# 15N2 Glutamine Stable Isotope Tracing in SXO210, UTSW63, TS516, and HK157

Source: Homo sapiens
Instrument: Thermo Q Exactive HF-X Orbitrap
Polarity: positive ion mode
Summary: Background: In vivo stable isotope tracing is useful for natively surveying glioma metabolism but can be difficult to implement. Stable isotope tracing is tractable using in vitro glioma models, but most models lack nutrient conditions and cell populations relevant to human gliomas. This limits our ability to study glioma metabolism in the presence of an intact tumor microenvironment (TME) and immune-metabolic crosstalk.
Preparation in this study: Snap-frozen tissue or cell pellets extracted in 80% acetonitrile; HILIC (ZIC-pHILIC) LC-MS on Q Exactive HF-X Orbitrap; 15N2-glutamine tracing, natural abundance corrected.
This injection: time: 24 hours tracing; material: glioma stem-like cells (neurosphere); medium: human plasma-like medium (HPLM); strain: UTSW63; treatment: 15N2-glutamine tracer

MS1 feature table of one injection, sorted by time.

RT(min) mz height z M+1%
8.19 89.079 6.9e4 - -
8.19 83.061 6.6e4 - -
8.19 230.977 4.8e4 - -
8.21 137.132 2.0e5 - -
8.21 99.055 1.6e5 - -
8.21 366.107 1.5e5 - -
8.21 224.800 1.4e5 - -
8.21 245.112 1.1e5 - -
8.21 100.075 9.7e4 - -
8.21 300.860 8.9e4 - -
8.21 146.081 8.1e4 - -
8.21 226.179 7.8e4 - -
8.21 373.974 6.7e4 - -
8.21 77.561 6.7e4 - -
8.21 100.317 4.9e4 - -
8.21 166.052 4.9e4 - -
8.21 77.628 4.6e4 - -
8.23 383.040 2.5e5 - -
8.23 171.039 1.9e5 - -
8.23 377.032 1.6e5 - -
8.23 227.063 1.4e5 - -
8.23 375.032 1.3e5 - -
8.23 223.971 1.3e5 - -
8.23 504.178 1.3e5 - -
8.23 118.068 9.6e4 - -
8.23 115.086 8.3e4 - -
8.23 161.055 6.4e4 - -
8.23 77.595 4.0e4 - -
8.25 229.979 2.6e5 - -
8.25 208.994 2.4e5 - -
8.25 226.037 2.2e5 - -
8.25 187.012 2.2e5 - -
8.25 144.982 1.9e5 - -
8.25 136.061 1.8e5 - -
8.25 362.055 1.8e5 - -
8.25 220.066 8.6e4 - -
8.25 124.039 8.0e4 - -
8.25 215.003 7.0e4 - -
8.25 82.065 6.9e4 - -
8.27 245.953 1.6e5 - -
8.27 374.094 1.5e5 - -
8.27 358.120 1.4e5 - -
8.27 171.076 1.2e5 - -
8.27 414.988 9.7e4 - -
8.27 378.029 9.1e4 - -
8.27 114.054 6.7e4 - -
8.32 533.076 5.1e4 - -
8.32 400.886 5.0e4 - -
8.32 153.063 3.8e4 - -
8.32 262.110 3.5e4 - -
8.32 291.067 3.5e4 - -
8.32 126.022 3.1e4 - -
8.34 511.094 1.2e5 - -
8.34 512.091 1.0e5 - -
8.34 156.980 4.1e4 - -
8.34 116.034 3.1e4 - -
8.34 276.165 3.0e4 - -
8.34 549.051 2.9e4 - -
8.34 432.068 2.8e4 - -
8.34 355.010 2.5e4 - -
8.36 88.039 2.0e5 - -
8.36 112.050 1.4e5 - -
8.36 74.023 6.1e4 - -
8.36 179.005 5.9e4 - -
8.36 231.097 5.3e4 - -
8.36 330.045 5.1e4 - -
8.36 534.073 4.4e4 - -
8.36 214.983 3.9e4 - -
8.36 209.955 3.6e4 - -
8.36 308.063 3.4e4 - -
8.36 390.876 2.2e4 - -
8.38 193.982 1.8e5 - -
8.38 199.990 1.1e5 - -
8.38 113.047 8.9e4 - -
8.38 215.964 6.8e4 - -
8.38 518.898 6.0e4 1 51
8.38 464.080 5.2e4 - -
8.38 253.084 4.8e4 - -
8.38 287.054 4.8e4 - -
8.38 349.054 4.0e4 - -
8.38 276.118 3.9e4 - -
8.38 285.118 3.7e4 - -
8.38 431.071 3.7e4 - -
8.38 370.997 3.3e4 - -
8.38 492.102 1.9e4 - -
8.38 228.036 1.8e4 - -
8.40 278.112 2.1e5 - -
8.40 372.070 1.7e5 1 17
8.40 338.882 9.4e4 - -
8.40 293.097 8.2e4 - -
8.40 320.872 7.5e4 - -
8.40 398.849 7.0e4 - -
8.40 661.080 5.8e4 - -
8.40 82.945 4.5e4 - -
8.40 97.028 4.2e4 - -
8.40 160.060 3.1e4 - -
8.40 100.039 3.1e4 - -
8.40 396.841 2.9e4 - -
8.40 426.882 2.9e4 - -
8.40 72.081 2.5e4 - -
8.40 368.001 2.4e4 - -
8.40 321.912 2.3e4 - -
8.40 200.967 2.2e4 - -
8.42 375.007 2.3e5 1 14
8.42 390.980 1.6e5 - -
8.42 80.948 1.5e5 - -
8.42 279.109 7.5e4 - -
8.42 337.048 5.4e4 - -
8.42 84.064 5.2e4 - -
8.42 278.902 5.0e4 - -
8.42 300.094 4.1e4 - -
8.42 683.061 3.9e4 - -
8.42 134.081 3.4e4 - -
8.42 317.064 3.2e4 - -
8.42 534.871 3.1e4 - -
8.42 310.112 3.0e4 - -
8.42 193.133 2.8e4 - -
8.42 364.865 2.8e4 - -
8.42 390.080 2.7e4 - -
8.42 108.044 2.1e4 - -
8.42 270.147 1.8e4 - -
8.42 449.113 1.8e4 - -
8.44 96.921 1.4e5 - -
8.44 304.898 1.2e5 - -
8.44 315.066 1.0e5 - -
8.44 316.068 6.2e4 - -
8.44 335.036 4.8e4 - -
8.44 412.963 4.8e4 - -
8.44 322.076 3.7e4 - -
8.44 406.954 3.5e4 - -
8.44 125.107 3.4e4 - -
8.44 303.902 3.1e4 - -
8.44 73.076 3.1e4 - -
8.44 517.902 3.1e4 - -
8.44 107.966 3.1e4 - -
8.44 146.925 2.9e4 - -
8.44 159.112 2.9e4 - -
8.44 326.999 2.9e4 - -
8.44 126.970 2.9e4 - -
8.46 160.901 2.3e5 - -
8.46 205.081 1.3e5 - -
8.46 246.155 1.3e5 - -
8.46 349.006 8.1e4 - -
8.46 112.895 7.6e4 - -
8.46 305.016 5.7e4 - -
8.46 396.989 5.5e4 - -
8.46 260.906 5.2e4 - -
8.46 239.063 3.8e4 - -
8.46 255.037 3.5e4 - -
8.46 328.080 3.3e4 - -
8.46 504.859 2.8e4 - -
8.46 337.886 2.6e4 - -
8.46 292.101 1.8e4 - -
8.48 217.081 1.0e5 - -
8.48 322.909 8.2e4 - -
8.48 382.875 6.6e4 - -
8.48 346.018 6.6e4 - -
8.48 162.899 4.1e4 - -
8.48 294.876 4.0e4 - -
8.48 442.856 4.0e4 - -
8.48 98.919 3.7e4 - -
8.48 159.087 3.3e4 - -
8.48 124.024 3.1e4 - -
8.48 354.857 2.9e4 - -
8.48 452.879 2.9e4 - -
8.48 261.045 2.7e4 - -
8.48 416.860 2.6e4 - -
8.48 468.853 2.6e4 - -
8.48 184.919 2.4e4 - -
8.48 157.108 2.1e4 - -
8.48 387.149 1.8e4 - -
8.50 188.091 6.2e4 - -
8.50 244.932 5.9e4 - -
8.50 262.150 5.1e4 - -
8.50 93.021 3.2e4 - -
8.50 380.867 3.0e4 - -
8.50 336.846 2.7e4 - -
8.50 396.914 2.6e4 - -
8.50 432.084 2.5e4 - -
8.52 190.070 1.5e5 - -
8.52 85.041 4.7e4 - -
8.52 206.066 2.8e4 - -
8.52 158.081 2.3e4 - -
8.54 241.030 6.6e4 - -
8.54 213.049 6.2e4 - -
8.54 257.959 5.0e4 - -
8.54 142.029 4.5e4 - -
8.54 191.067 4.2e4 - -
8.54 383.914 4.0e4 - -
8.54 252.048 3.8e4 - -
8.54 203.962 2.9e4 - -
8.54 138.066 2.7e4 - -
8.56 179.981 2.1e5 - -
8.56 228.026 1.2e5 - -
8.56 277.138 9.5e4 - -
8.56 120.966 9.5e4 - -
8.56 220.003 9.3e4 - -
8.56 345.958 8.2e4 - -
8.56 217.937 7.8e4 - -
8.56 327.008 7.4e4 - -
